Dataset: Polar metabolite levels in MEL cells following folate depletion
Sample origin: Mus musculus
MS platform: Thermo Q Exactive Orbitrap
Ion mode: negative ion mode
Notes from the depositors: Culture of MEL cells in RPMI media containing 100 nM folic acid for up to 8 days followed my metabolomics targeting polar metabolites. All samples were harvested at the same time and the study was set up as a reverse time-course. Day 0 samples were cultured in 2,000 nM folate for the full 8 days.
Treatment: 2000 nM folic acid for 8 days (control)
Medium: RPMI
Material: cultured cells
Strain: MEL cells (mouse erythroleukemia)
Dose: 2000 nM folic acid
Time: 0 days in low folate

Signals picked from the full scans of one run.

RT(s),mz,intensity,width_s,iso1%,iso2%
654,133.015,1.4e8,16,5,1
654,115.004,1.1e7,16,5,-
654,275.022,4.0e6,9,8,-
654,274.026,9.5e5,9,-,-
654,71.014,5.9e5,14,-,-
656,289.034,7.2e6,18,7,2
656,89.025,1.2e6,21,-,-
656,133.009,1.0e6,14,-,-
656,133.020,9.4e5,16,-,-
656,625.937,7.9e5,14,25,26
656,308.993,7.5e5,11,-,-
659,263.476,1.4e7,16,21,-
659,527.958,1.2e7,16,25,16
659,179.057,4.7e6,14,6,-
659,271.465,3.3e6,14,3,2
659,78.959,2.5e6,16,-,-
659,264.474,1.8e6,16,-,-
659,252.491,1.3e6,11,-,-
659,561.949,9.6e5,14,15,-
659,236.989,9.1e5,21,-,-
659,152.928,6.2e5,18,-,-
659,532.450,6.0e5,11,36,-
660,505.990,8.0e7,14,12,3
660,516.974,4.6e6,10,38,-
661,426.024,1.6e7,16,10,2
661,543.936,4.7e6,14,11,3
661,90.972,2.6e6,11,-,-
661,524.963,2.2e6,11,8,-
661,278.952,1.2e6,14,-,-
661,558.914,1.1e6,14,-,-
661,346.057,9.1e5,37,-,-
661,134.047,8.0e5,16,-,-
661,535.948,7.8e5,14,48,-
668,285.050,1.9e6,16,8,-
670,402.997,1.7e6,14,12,-
672,565.050,9.5e6,14,17,4
672,94.981,6.7e6,34,-,-
672,282.021,1.6e6,14,22,-
675,135.030,3.2e7,23,5,1
675,207.015,1.1e7,19,6,1
675,423.024,4.1e6,12,15,3
675,173.010,2.6e6,32,7,-
675,391.034,1.3e6,19,13,-
675,289.116,1.3e6,12,10,-
675,111.009,1.2e6,30,-,-
675,90.972,1.2e6,44,-,-
675,422.028,1.0e6,14,-,-
675,407.029,6.1e5,19,17,-
677,89.025,9.4e5,93,4,-
677,742.073,7.5e5,19,28,8
679,189.052,1.2e6,16,6,-
679,319.045,8.0e5,19,8,-
682,365.038,8.3e5,32,15,-
686,259.023,9.4e6,14,7,2
686,154.976,1.9e6,12,3,-
686,425.082,1.9e6,14,15,8
686,429.090,8.0e5,14,11,9
689,184.986,3.7e6,19,3,-
693,94.981,6.1e6,14,-,-
693,468.068,8.7e5,14,15,-
696,205.036,8.9e5,30,9,-
698,367.053,1.8e6,37,14,4
703,465.984,1.7e6,16,11,3
710,94.981,6.2e6,26,-,-
714,611.149,1.0e7,16,23,9
714,305.070,5.1e6,16,25,-
714,166.976,2.3e6,14,3,28
714,614.153,1.3e6,16,24,10
714,306.571,6.5e5,16,-,-
719,588.078,7.7e5,16,22,4
721,88.988,3.5e6,9,-,-
721,313.005,1.5e6,37,6,3
721,165.041,1.2e6,35,6,-
724,251.962,2.8e6,16,21,-
724,90.972,1.5e6,19,-,-
724,210.973,1.2e6,14,-,-
724,288.951,1.1e6,14,-,-
724,520.909,9.4e5,16,11,-
724,265.021,7.5e5,16,11,-
724,78.959,6.8e5,23,-,-
726,482.963,1.9e7,16,10,3
726,402.997,3.1e6,14,10,3
726,504.931,2.6e6,15,23,16
726,247.058,7.4e5,14,10,-
726,323.030,7.0e5,16,12,-
728,442.019,8.9e5,16,11,-
728,205.000,6.1e5,21,-,-
731,272.993,1.4e6,12,5,-
733,338.990,1.9e7,16,7,3
733,168.991,2.0e6,16,3,-
733,360.972,6.4e5,16,-,-
735,96.960,5.5e6,14,-,-
735,194.928,3.4e6,12,-,-
735,288.988,8.5e5,14,8,-
738,173.010,6.3e6,14,7,1
740,191.020,8.7e7,21,7,1
740,111.009,3.5e6,26,6,-
740,293.998,8.4e5,26,-,-
742,481.979,7.2e6,16,10,3
742,294.994,3.4e6,26,7,3
742,251.470,1.8e6,16,22,-
742,402.013,1.0e6,16,12,-
742,503.947,6.9e5,15,25,11
745,369.001,1.3e6,19,10,-
747,94.981,5.6e6,9,-,-
747,372.972,1.3e6,26,12,5
747,90.972,1.3e6,16,-,-
747,84.009,6.0e5,92,-,-
749,604.073,7.5e5,14,19,5
770,173.010,4.7e6,19,6,1
770,129.020,3.5e6,21,5,-
775,89.025,7.3e5,60,-,-
777,90.972,1.2e6,7,-,-
777,304.062,9.1e5,15,10,4
782,521.985,6.0e6,16,13,4
782,543.953,1.3e6,17,24,18
782,271.473,9.6e5,17,25,-
783,94.981,5.0e6,16,-,-
783,442.019,8.1e5,20,14,4
785,128.036,6.1e5,10,-,-
795,453.068,1.0e6,12,15,4
795,226.030,7.6e5,13,14,-
798,349.043,7.9e5,16,13,3
807,189.005,1.6e6,15,7,-
813,175.025,5.4e6,15,-,-
813,94.981,4.5e6,19,-,-
821,175.025,5.2e6,50,-,-
840,89.025,6.9e5,82,-,-
845,90.972,8.8e5,24,-,-
852,94.981,4.6e6,38,-,-
852,172.959,1.3e6,79,-,-
854,90.972,8.7e5,22,-,-
856,195.087,7.5e5,26,7,-
858,173.105,1.7e7,20,7,-
858,131.083,1.6e6,20,5,-
858,183.113,1.3e6,22,-,-
858,84.009,6.2e5,103,-,-
864,94.981,4.3e6,10,-,-
870,96.970,6.1e5,19,-,-
881,96.970,5.9e5,104,-,-
889,90.972,8.0e5,50,-,-
892,94.981,3.8e6,33,-,-
899,194.907,8.2e5,220,-,-
937,90.972,7.6e5,14,-,-
937,84.009,6.7e5,33,-,-
966,94.981,3.4e6,41,-,-
967,94.981,3.3e6,5,-,-
969,89.025,6.1e5,56,-,-
1005,94.981,3.1e6,17,-,-
1021,94.981,3.2e6,14,-,-
1021,84.009,7.5e5,59,-,-
1030,94.981,3.3e6,6,-,-
1030,90.972,6.7e5,29,-,-
1052,94.993,6.8e5,50,-,-
1053,94.981,3.1e6,20,-,-
1056,89.025,6.3e5,86,-,-
1083,89.025,6.0e5,39,-,-
1110,100.986,2.3e6,11,-,-
1112,94.993,7.6e5,54,-,-
1119,89.025,6.6e5,37,-,-
1122,94.981,3.2e6,60,-,-
1127,100.986,3.2e7,7,-,-
1135,335.399,7.5e5,33,-,-
1135,188.949,6.8e5,16,-,-
1137,162.961,3.2e7,43,-,-
1137,166.958,2.1e7,43,-,-
1137,145.984,1.9e6,43,-,-
1137,123.971,9.6e5,14,-,-
1137,480.854,8.9e5,27,-,-
1138,184.968,8.8e6,45,3,-
1138,94.981,3.4e6,28,-,-
1138,190.944,1.4e6,40,-,-
1138,739.764,9.4e5,25,-,-
1138,560.820,9.4e5,25,-,-
1138,878.217,8.4e5,27,-,-
1138,719.100,6.8e5,24,-,-
1138,838.732,6.1e5,20,-,-
1138,269.928,6.1e5,28,-,-
1139,100.986,5.7e7,23,1,-
1139,144.976,1.1e7,47,-,-
1139,171.961,3.3e6,35,-,-
1139,526.830,3.1e6,28,-,-
1139,277.925,3.0e6,33,5,-
1139,310.936,2.3e6,35,-,-
1139,950.694,2.3e6,24,23,-
1139,343.898,1.5e6,30,-,-
1139,970.691,1.4e6,28,-,-
1139,237.933,1.3e6,33,-,-
1139,944.029,1.3e6,16,-,-
1139,633.799,1.2e6,24,-,-
1139,732.431,8.3e5,23,-,-
1139,449.862,7.4e5,23,-,-
1141,204.971,3.1e6,40,-,-
1141,825.734,1.9e6,28,39,-
1141,792.247,1.3e6,23,-,-
1141,864.725,1.2e6,28,28,33
1141,80.012,9.3e5,35,-,-
1141,661.452,8.2e5,21,-,-
1141,228.944,6.8e5,40,-,-
1141,790.078,6.6e5,10,-,-
